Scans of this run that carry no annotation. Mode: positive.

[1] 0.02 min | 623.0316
623.0324 100
558.0176 30
541.0093 13
540.0065 93
477.9899 35
475.9938 20
457.9839 6
455.9889 17
415.9741 12
413.9780 14
393.9709 19
351.9607 8
331.9543 11
289.9429 7

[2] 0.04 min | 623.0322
623.0322 100
558.0170 30
541.0095 11
540.0067 91
477.9892 35
475.9922 20
457.9849 5
455.9859 19
415.9726 13
413.9784 12
393.9707 17
351.9616 7
331.9537 11
289.9453 5

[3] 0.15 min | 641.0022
603.0183 16
602.0249 100
562.0168 10
561.9892 9
540.0181 9
299.9900 11
225.9848 10

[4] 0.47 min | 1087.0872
1049.4294 4
923.9930 4
923.0185 15
922.0066 100
862.3926 3
814.9594 4
622.0205 4
471.5516 4
265.0869 4
188.0672 4
166.0826 7
165.1028 5
151.0124 4
120.0817 17

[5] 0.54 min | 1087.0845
924.0320 4
923.0103 28
922.0092 100
677.9755 3
623.0200 3
622.0421 5
265.0825 3
246.0751 3
206.0544 3
168.0406 2
166.1081 3
166.0824 21
120.0788 3

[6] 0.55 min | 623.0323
623.0302 100
558.0162 27
541.0090 11
540.0054 89
477.9905 34
475.9921 18
457.9823 5
455.9873 18
415.9727 11
413.9766 13
393.9702 19
351.9603 7
331.9539 8
289.9425 5

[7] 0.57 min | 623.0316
623.0318 100
558.0165 32
541.0091 12
540.0056 100
477.9890 37
475.9931 23
457.9829 6
455.9869 20
415.9727 13
413.9774 13
393.9699 25
351.9598 8
331.9540 13
289.9429 7

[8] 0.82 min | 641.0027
602.0157 100
540.0170 19
479.0853 20
453.0123 19

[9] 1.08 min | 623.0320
623.0319 100
558.0172 29
541.0076 9
540.0062 93
477.9892 34
475.9938 18
457.9837 5
455.9857 16
415.9731 13
413.9760 11
393.9697 17
351.9590 7
331.9540 7
289.9434 7

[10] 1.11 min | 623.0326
623.0320 100
558.0169 32
541.0090 12
540.0062 96
477.9889 37
475.9940 22
457.9841 6
455.9871 17
415.9720 15
413.9781 12
393.9706 19
351.9599 8
331.9547 11
289.9417 6

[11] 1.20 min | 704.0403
646.0150 5
645.0120 10
644.0087 100
602.0319 7
582.0111 7
395.0068 5
292.9411 4
195.1444 4
140.0709 5

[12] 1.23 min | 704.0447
645.0079 26
644.0109 100
602.0255 28
588.5026 5

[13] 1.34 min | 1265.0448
733.5002 5
645.0094 26
644.0137 100
622.0459 11
563.7901 6

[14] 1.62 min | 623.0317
623.0313 100
558.0165 31
541.0092 11
540.0052 94
477.9892 38
475.9927 22
457.9841 7
455.9877 18
415.9731 13
413.9758 13
393.9702 18
351.9604 8
331.9542 11
289.9420 7

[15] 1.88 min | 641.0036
608.0464 16
603.0225 19
602.0203 100
406.8998 12
331.9560 13

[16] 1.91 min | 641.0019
641.0035 21
623.0402 19
622.0195 28
603.0354 34
602.0172 100
235.1018 21
150.0776 20

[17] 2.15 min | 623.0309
623.0319 100
558.0174 27
541.0109 9
540.0057 85
477.9902 30
475.9924 20
457.9827 6
455.9875 18
415.9722 11
413.9768 13
393.9706 20
351.9613 6
331.9565 9
289.9428 6

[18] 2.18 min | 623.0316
623.0318 100
558.0172 30
541.0104 10
540.0067 93
477.9901 33
475.9935 22
457.9830 5
455.9864 17
415.9736 12
413.9763 12
393.9708 20
351.9614 7
331.9538 10
289.9432 5

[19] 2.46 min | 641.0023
626.8682 12
622.0423 15
603.0335 30
602.0230 100
582.0334 13
454.1418 11
423.1269 12
402.0470 11
244.1730 12
215.1414 12
188.1087 11
129.1065 12

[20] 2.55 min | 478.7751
477.2355 9
436.2603 9
412.2401 7
394.2075 10
325.1899 44
258.1469 7
228.1691 13
226.1178 85
225.1263 7
218.1176 17
217.1185 100
198.1235 12
156.0800 10
129.1011 15

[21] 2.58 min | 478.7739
430.2506 6
412.2191 8
325.1862 29
318.1681 8
226.1171 56
217.1195 100
199.1063 10
183.1485 7
171.0754 9
161.0941 9
129.1019 16
120.0841 6
115.0855 9
113.0734 6

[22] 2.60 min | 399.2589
331.9797 8
300.1933 8
247.9368 7
230.1564 18
229.1531 100
183.1467 8
171.1080 9
169.0949 10
151.9798 19
143.1191 20
133.9701 43
116.9595 8
115.9593 14
110.0716 10

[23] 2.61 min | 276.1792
244.1623 3
213.1127 18
204.0441 100
186.0334 14
156.0116 39
129.1035 3
124.0870 41
122.0702 2
120.0797 2
110.0602 2
108.0451 19

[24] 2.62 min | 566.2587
564.3015 13
563.2943 18
523.2769 9
495.2580 9
482.2144 10
395.1667 12
381.1872 8
353.1608 10
219.1034 11
209.1019 13
201.0878 100
120.0829 11
110.0731 22
102.0549 19

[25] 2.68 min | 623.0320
623.0328 100
558.0169 37
541.0090 10
540.0060 99
478.9878 5
477.9893 41
475.9943 23
455.9867 19
415.9728 13
413.9764 13
393.9713 20
351.9608 8
331.9540 11
289.9433 7

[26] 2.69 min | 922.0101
922.0095 100
790.9857 1
789.9903 2
677.9825 1
303.0727 1
302.0782 3
301.0729 16

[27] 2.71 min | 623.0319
623.0319 100
558.0172 34
541.0073 12
540.0060 97
477.9897 39
475.9940 22
455.9874 19
415.9722 14
413.9768 13
393.9710 25
353.9563 6
351.9605 8
331.9530 10
289.9437 7

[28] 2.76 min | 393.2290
389.2520 4
271.1767 5
270.1451 6
229.1188 10
202.1303 8
201.1236 100
199.1100 5
187.1460 6
181.0966 3
175.1194 11
171.1144 4
156.1041 6
149.0259 4
141.1021 8

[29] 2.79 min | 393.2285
389.2502 8
288.2021 6
271.1764 5
229.1183 21
202.1283 8
201.1230 100
199.1122 10
187.1433 10
181.0969 11
175.1183 16
169.0983 5
158.0939 7
156.1015 13
129.1047 6

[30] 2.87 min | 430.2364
326.1705 10
273.1781 11
272.1729 100
237.1223 13
235.1443 21
211.1420 8
201.1227 8
187.1036 9
183.1511 7
183.1124 7
175.1197 15
173.1294 15
136.0766 39
120.0807 10

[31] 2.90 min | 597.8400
581.2587 13
456.7413 11
456.2436 17
339.1670 39
284.1997 13
260.1959 22
218.1483 11
214.1618 13
213.1589 100
186.1722 11
185.1646 57
169.0986 14
147.1143 18
141.1015 19

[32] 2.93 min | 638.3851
638.3900 26
602.0209 15
411.2403 9
410.2400 42
339.2029 16
321.1963 25
311.1730 17
300.1934 24
240.1365 29
230.1562 18
229.1541 100
227.1749 14
199.1808 16
129.1005 11

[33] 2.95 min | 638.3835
638.3845 23
411.2441 10
410.2416 33
382.2465 11
339.2036 18
321.1917 19
311.2061 11
311.1708 19
300.1925 18
240.1348 28
230.1593 14
229.1546 100
227.1755 8
199.1813 9

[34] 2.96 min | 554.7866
450.2825 10
366.1895 9
365.1959 17
337.1961 13
303.1429 19
302.1342 100
284.1241 8
251.1467 10
213.0880 43
205.0830 17
187.1084 17
185.0922 11
171.1107 10
120.0819 9

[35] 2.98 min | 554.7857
478.2713 12
450.2797 10
365.1961 17
337.1970 17
303.1361 14
302.1344 100
214.0917 9
213.0874 58
205.0818 14
195.0905 20
187.1083 13
185.0921 14
171.1141 9
167.0875 11

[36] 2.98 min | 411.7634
387.2694 55
370.2450 11
310.2110 12
282.1830 18
274.1921 15
257.1603 22
211.1424 38
183.1490 46
175.1189 63
171.1124 12
169.0983 39
158.0913 11
143.1177 100
141.1008 51

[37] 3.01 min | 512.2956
370.7028 12
313.2179 10
284.1212 10
237.1332 10
214.1642 16
213.1595 89
201.1232 16
186.1673 17
185.1645 100
169.0986 11
141.1038 10
120.0818 17
110.0721 10
102.0545 10

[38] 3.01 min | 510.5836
488.2802 12
309.1960 10
282.1214 8
244.1272 9
237.1340 13
214.1631 17
213.1606 91
186.1649 18
185.1653 100
185.1282 14
175.1178 19
141.1038 19
129.1036 14
120.0783 9

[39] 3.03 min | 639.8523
602.0205 41
392.1886 12
371.2180 7
316.1555 7
279.1003 11
249.1617 9
244.0919 9
230.1546 19
229.1560 100
227.1763 43
200.1910 22
199.1809 90
181.0634 8
136.0766 18

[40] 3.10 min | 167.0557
167.0556 67
157.0175 20
151.0254 100
138.0555 18
133.0084 41
131.0200 20
124.0887 21
115.0054 19

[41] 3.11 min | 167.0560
167.0564 75
153.0722 16
151.0229 100
149.0453 18
138.9892 21
134.0553 15
133.0131 62

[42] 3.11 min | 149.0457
140.9552 61
118.0644 93
116.0080 60
114.9994 100

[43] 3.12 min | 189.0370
170.0367 11
169.0345 100
167.0538 16
167.0052 6
155.9758 4
151.0246 10
145.0802 5
139.9770 3
138.1125 3
133.0152 10

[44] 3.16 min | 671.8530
660.3486 29
659.3461 60
602.3302 15
571.2740 14
442.2281 13
425.2073 11
313.1891 26
301.1851 10
232.1393 18
229.1180 21
215.1160 16
214.1186 100
197.0943 14
186.1231 20

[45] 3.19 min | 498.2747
452.2177 53
355.1635 35
323.1706 71
284.1971 24
243.1345 78
231.0968 25
226.1176 60
213.1611 100
212.1408 47
197.1274 31
195.1133 24
185.1658 98
169.0951 48
102.0561 27

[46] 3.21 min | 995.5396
995.5400 23
784.3917 3
783.3930 10
735.4028 5
714.3547 7
713.3561 31
712.3510 100
694.3381 4
616.3027 3
615.3022 6
581.2538 5
452.2215 4
381.2499 4
323.1711 6

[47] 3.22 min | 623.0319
623.0316 100
558.0150 31
541.0099 11
540.0059 97
477.9895 33
475.9925 19
457.9812 6
455.9876 19
415.9720 14
413.9778 13
393.9706 22
351.9608 6
331.9535 10
289.9428 6

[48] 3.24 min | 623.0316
623.0312 95
558.0162 34
541.0106 13
540.0063 100
477.9888 39
475.9932 23
457.9808 6
455.9874 19
415.9734 12
413.9765 15
393.9695 23
351.9601 9
331.9528 13
289.9444 7

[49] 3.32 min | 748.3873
748.3784 13
705.9836 12
536.2295 9
468.2513 7
421.2091 14
370.1832 8
369.1784 10
328.1853 22
320.1635 22
264.1446 20
263.1403 100
189.0876 7
185.1685 8
155.0808 9

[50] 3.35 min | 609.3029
304.1429 9
276.1363 8
264.1440 8
263.1378 100
219.1126 11
215.1389 16
213.0874 8
211.1434 10
191.1179 75
185.1316 8
181.0926 9
166.0884 19
120.0830 27
101.0670 8

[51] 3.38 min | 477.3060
468.2459 12
397.2068 32
369.2141 17
300.1551 8
284.1237 69
256.1270 13
229.1527 14
227.1742 58
218.1500 23
200.1832 16
199.1809 100
155.0811 14
147.1123 15
129.1046 9

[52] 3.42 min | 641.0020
603.0413 10
602.0206 100
541.2242 10
522.7390 10
380.2314 10
371.1593 10
310.9972 9
226.0793 11
216.0949 13
215.1512 11
199.1851 19
184.1530 9
173.1340 10
166.0831 9

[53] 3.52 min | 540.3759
480.4788 16
245.0943 10
244.1700 13
230.1512 15
229.1536 100
213.1608 78
207.1136 9
198.1286 10
185.1664 79
183.1504 13
181.0369 9
169.1317 17
129.1044 8
120.0813 15

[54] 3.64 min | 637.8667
602.0266 11
542.2500 6
425.3116 11
344.1786 6
327.2405 11
326.2441 37
256.1452 6
228.1771 19
227.1757 100
213.1580 13
200.1807 7
199.1784 59
199.1440 13
136.0757 10

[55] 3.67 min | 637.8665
602.0201 11
590.3035 10
582.0166 6
425.3141 7
327.2462 9
326.2440 34
263.1362 10
228.1786 13
227.1765 100
200.1827 10
199.1817 62
199.1438 12
171.1476 7
136.0752 11

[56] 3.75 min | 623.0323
623.0321 100
558.0163 30
541.0092 10
540.0062 97
477.9886 39
475.9940 22
457.9826 8
455.9873 18
415.9728 15
413.9766 14
393.9712 19
351.9596 10
331.9539 10
289.9446 6

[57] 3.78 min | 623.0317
623.0333 100
558.0166 32
541.0095 13
540.0061 100
477.9893 36
475.9939 22
457.9844 6
455.9887 21
415.9724 14
413.9777 14
393.9704 22
373.9636 5
351.9601 9
331.9526 11

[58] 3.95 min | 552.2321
552.2294 100
550.1774 5
536.2654 6
534.2192 14
532.1741 4
500.2431 4
411.2552 11
393.2363 3
159.0790 3
151.9778 3
148.0015 7
139.0770 3
133.9712 3
120.0820 4

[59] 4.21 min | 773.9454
517.3021 3
516.2975 8
500.2935 2
499.2916 8
498.2886 22
482.2786 4
481.2811 11
480.2781 37
464.2693 9
463.2700 29
462.2674 100
338.2588 4
337.2529 15
319.2425 2

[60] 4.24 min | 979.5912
570.2157 8
554.2503 13
498.2919 23
486.2808 8
481.2797 16
480.2795 41
465.3094 8
464.2958 20
463.2699 36
462.2663 100
447.2863 8
446.2926 20
337.2541 26
335.2340 9

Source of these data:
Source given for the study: Chordata
Mass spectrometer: maXis
Sample: health: no disease reported; animal group: mammal; extract: methanol (100%); material: feces (bile acid extract); method: C18 reverse phase, ESI positive, maXis Impact HD
Dataset: TEST Bile Acids
